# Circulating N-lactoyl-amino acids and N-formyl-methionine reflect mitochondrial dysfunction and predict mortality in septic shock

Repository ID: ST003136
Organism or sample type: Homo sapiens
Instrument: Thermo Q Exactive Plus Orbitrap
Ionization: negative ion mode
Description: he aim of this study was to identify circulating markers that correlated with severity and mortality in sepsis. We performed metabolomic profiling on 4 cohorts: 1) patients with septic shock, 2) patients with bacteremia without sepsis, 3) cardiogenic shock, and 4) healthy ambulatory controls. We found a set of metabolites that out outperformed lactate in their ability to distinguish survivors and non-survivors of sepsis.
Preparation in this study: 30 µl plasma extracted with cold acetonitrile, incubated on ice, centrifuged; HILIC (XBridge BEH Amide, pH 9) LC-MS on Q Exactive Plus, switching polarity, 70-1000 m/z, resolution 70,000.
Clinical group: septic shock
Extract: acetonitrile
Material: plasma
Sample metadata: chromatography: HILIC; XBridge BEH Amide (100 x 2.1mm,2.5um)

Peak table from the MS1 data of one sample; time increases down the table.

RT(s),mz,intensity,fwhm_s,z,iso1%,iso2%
201,90.010,6.9e4,102,-,-,-
201,326.088,6.1e4,12,-,-,-
201,214.997,6.0e4,14,-,-,-
201,311.912,5.5e4,11,-,-,-
201,250.946,4.5e4,6,-,-,-
201,181.026,3.8e4,6,-,-,-
201,280.938,3.8e4,13,-,-,-
201,166.836,3.5e4,7,-,-,-
202,346.092,1.9e5,10,-,-,-
202,310.116,1.8e5,10,-,-,-
202,286.912,5.2e4,10,-,-,-
202,287.087,4.5e4,8,-,-,-
202,209.934,4.4e4,12,-,-,-
204,258.921,2.7e5,26,-,-,-
204,253.020,1.0e5,12,-,-,-
204,282.052,4.9e4,9,-,-,-
204,276.055,4.9e4,9,-,-,-
204,259.921,4.3e4,21,-,-,-
205,245.078,4.7e5,10,1,11,-
205,461.129,1.9e5,8,1,20,69
205,162.042,8.0e4,13,-,-,-
205,385.029,5.8e4,9,-,-,-
205,305.099,5.6e4,9,-,-,-
205,220.887,3.1e4,18,-,-,-
206,185.022,3.6e5,13,-,-,-
206,187.019,1.2e5,12,-,-,-
206,257.925,5.4e4,22,-,-,-
206,148.040,3.6e4,20,-,-,-
207,137.036,1.4e5,24,-,-,-
207,114.031,1.2e5,10,-,-,-
207,193.013,7.2e4,10,-,-,-
207,499.657,2.9e4,14,-,-,-
208,305.055,7.4e5,10,1,14,34
208,160.842,7.2e5,5,-,-,-
208,162.839,7.0e5,5,-,-,-
208,197.808,3.3e5,5,-,-,-
208,195.811,2.3e5,5,-,-,-
208,164.836,2.0e5,5,-,-,-
208,199.805,1.4e5,5,-,-,-
208,293.055,1.0e5,9,-,-,-
208,97.005,7.0e4,10,-,-,-
208,295.052,3.9e4,7,-,-,-
210,248.024,7.0e4,12,-,-,-
211,107.050,1.2e5,30,-,-,-
211,301.121,8.9e4,7,2,31,-
212,151.040,2.9e5,30,1,9,-
212,619.289,2.8e5,6,1,33,-
212,336.160,1.6e5,18,-,-,-
212,335.152,3.7e4,16,-,-,-
212,356.175,2.9e4,12,-,-,-
213,215.015,3.9e5,10,1,8,33
213,599.321,7.5e4,5,-,-,-
213,597.306,7.4e4,6,-,-,-
213,94.030,3.2e4,18,-,-,-
215,197.808,4.0e5,5,-,-,-
215,195.811,3.0e5,5,-,-,-
215,595.289,2.2e5,6,1,30,-
215,199.805,2.0e5,5,-,-,-
215,164.836,1.8e5,5,-,-,-
215,332.077,9.2e4,10,-,-,-
215,232.925,5.2e4,21,-,-,-
215,296.100,4.5e4,14,-,-,-
215,581.241,4.0e4,6,-,-,-
215,278.055,3.2e4,6,-,-,-
215,334.074,2.8e4,6,-,-,-
216,344.157,1.9e5,7,2,37,-
216,363.166,3.4e4,10,-,-,-
216,330.482,3.0e4,21,-,-,-
217,176.039,7.7e5,6,-,-,-
217,180.053,2.9e5,9,-,-,-
217,303.082,1.0e5,6,-,-,-
217,293.066,7.9e4,9,-,-,-
217,253.218,7.5e4,32,-,-,-
217,595.349,7.1e4,5,-,-,-
217,587.288,4.9e4,7,-,-,-
217,239.040,3.8e4,7,-,-,-
217,278.938,3.2e4,21,-,-,-
218,526.248,3.6e5,7,1,26,-
218,281.249,2.7e5,23,-,-,-
218,352.155,1.8e5,7,2,35,-
218,139.985,1.7e5,10,-,-,-
218,199.954,8.7e4,39,-,-,-
218,242.044,7.4e4,7,-,-,-
218,179.056,5.8e4,7,-,-,-
218,335.102,5.1e4,6,-,-,-
218,694.002,4.0e4,18,-,-,-
218,303.012,3.2e4,7,-,-,-
218,302.928,2.8e4,15,-,-,-
220,550.246,3.5e5,5,1,29,-
220,279.233,3.3e5,21,-,-,-
220,462.177,2.8e5,7,1,26,-
220,281.617,2.2e5,6,2,33,-
220,195.976,1.9e5,26,-,-,-
220,167.035,1.2e5,9,-,-,-
220,252.088,1.2e5,6,-,-,-
220,125.946,9.7e4,28,-,-,-
220,99.926,8.3e4,27,-,-,-
220,476.183,8.1e4,7,-,-,-
220,282.615,7.0e4,5,-,-,-
220,120.049,6.5e4,13,-,-,-
220,200.951,6.0e4,26,-,-,-
220,205.098,5.8e4,7,-,-,-
220,291.210,5.6e4,9,-,-,-
221,611.380,4.8e5,13,1,33,-
221,140.976,3.8e5,27,-,-,-
221,87.973,3.0e5,28,-,-,-
221,152.030,1.4e5,13,-,-,-
221,303.233,1.1e5,21,1,26,-
221,108.920,6.6e4,24,-,-,-
221,292.608,5.5e4,6,-,-,-
221,217.062,3.7e4,18,-,-,-
221,315.210,3.6e4,6,-,-,-
221,134.013,3.3e4,5,-,-,-
221,693.335,3.0e4,11,-,-,-
222,197.808,6.9e5,5,-,-,-
222,70.946,6.4e5,26,-,-,-
222,195.811,5.3e5,5,-,-,-
222,299.081,5.1e5,6,1,12,37
222,293.115,4.3e5,7,1,18,-
222,164.836,3.3e5,5,-,-,-
222,159.066,2.9e5,13,-,-,-
222,296.617,2.5e5,7,2,36,-
222,264.101,2.5e5,7,-,-,-
222,326.088,2.1e5,6,-,-,-
222,429.241,1.8e5,7,-,-,-
222,127.051,1.7e5,6,-,-,-
222,337.168,1.6e5,10,-,-,-
222,123.048,1.5e5,13,-,-,-
222,193.979,1.3e5,28,-,-,-
222,121.033,9.6e4,11,-,-,-
222,197.973,9.2e4,22,-,-,-
222,156.030,6.4e4,13,-,-,-
222,393.265,6.0e4,6,-,-,-
222,164.072,6.0e4,5,-,-,-
222,431.238,5.5e4,5,-,-,-
222,261.092,5.1e4,5,-,-,-
222,837.339,4.4e4,10,-,-,-
222,840.001,4.2e4,15,-,-,-
222,694.666,3.9e4,23,-,-,-
222,152.023,3.7e4,6,-,-,-
222,783.005,3.5e4,9,-,-,-
222,91.967,3.2e4,21,-,-,-
222,120.038,3.2e4,12,-,-,-
222,94.995,3.0e4,6,-,-,-
223,131.035,7.1e5,12,1,6,-
223,128.035,6.4e5,12,1,7,-
223,112.999,6.4e5,14,1,10,-
223,72.943,6.4e5,26,-,-,-
223,481.245,4.5e5,7,1,26,-
223,145.051,4.5e5,12,1,8,-
223,105.019,4.0e5,13,-,-,-
223,142.973,3.9e5,28,-,-,-
223,196.029,3.6e5,8,-,-,-
223,635.182,3.1e5,7,1,29,72
223,119.045,3.0e5,14,-,-,-
223,173.082,2.7e5,13,-,-,-
223,187.098,2.6e5,12,-,-,-
223,89.970,2.4e5,27,-,-,-
223,108.030,2.2e5,11,-,-,-
223,74.940,1.7e5,21,-,-,-
223,288.779,1.4e5,13,-,-,-
223,123.949,1.1e5,29,-,-,-
223,283.083,8.9e4,6,-,-,-
223,142.026,8.8e4,12,-,-,-
223,128.010,8.8e4,11,-,-,-
223,156.067,8.2e4,26,-,-,-
223,171.066,8.1e4,19,-,-,-
223,201.113,7.7e4,12,-,-,-
223,132.030,4.4e4,11,-,-,-
223,123.020,4.4e4,35,-,-,-
224,129.056,7.5e5,26,1,7,-
224,112.986,7.1e5,12,-,-,-
224,116.035,6.8e5,14,1,9,-
224,88.004,6.3e5,14,-,-,-
224,311.071,6.3e5,6,-,-,-
224,142.051,6.2e5,16,1,14,-
224,79.957,5.5e5,6,-,-,-
224,147.066,5.0e5,6,-,-,-
224,182.028,4.7e5,6,-,-,-
224,222.077,4.2e5,6,-,-,-
224,283.264,4.2e5,24,1,30,-
224,158.082,4.1e5,7,-,-,-
224,126.031,3.1e5,18,-,-,-
224,139.017,2.9e5,6,-,-,-
224,144.067,2.8e5,12,-,-,-
224,127.015,2.6e5,19,-,-,-
224,130.051,2.2e5,17,-,-,-
224,112.015,1.7e5,23,-,-,-
224,167.066,1.6e5,13,-,-,-
224,143.035,1.3e5,11,-,-,-
224,257.176,9.9e4,7,-,-,-
224,271.626,9.4e4,11,-,-,-
224,157.051,9.4e4,16,-,-,-
224,271.062,9.2e4,5,-,-,-
224,138.020,8.2e4,24,-,-,-
224,185.082,8.1e4,18,-,-,-
224,220.062,7.5e4,12,-,-,-
224,322.126,7.1e4,7,-,-,-
224,138.056,6.8e4,31,-,-,-
224,91.051,6.6e4,28,-,-,-
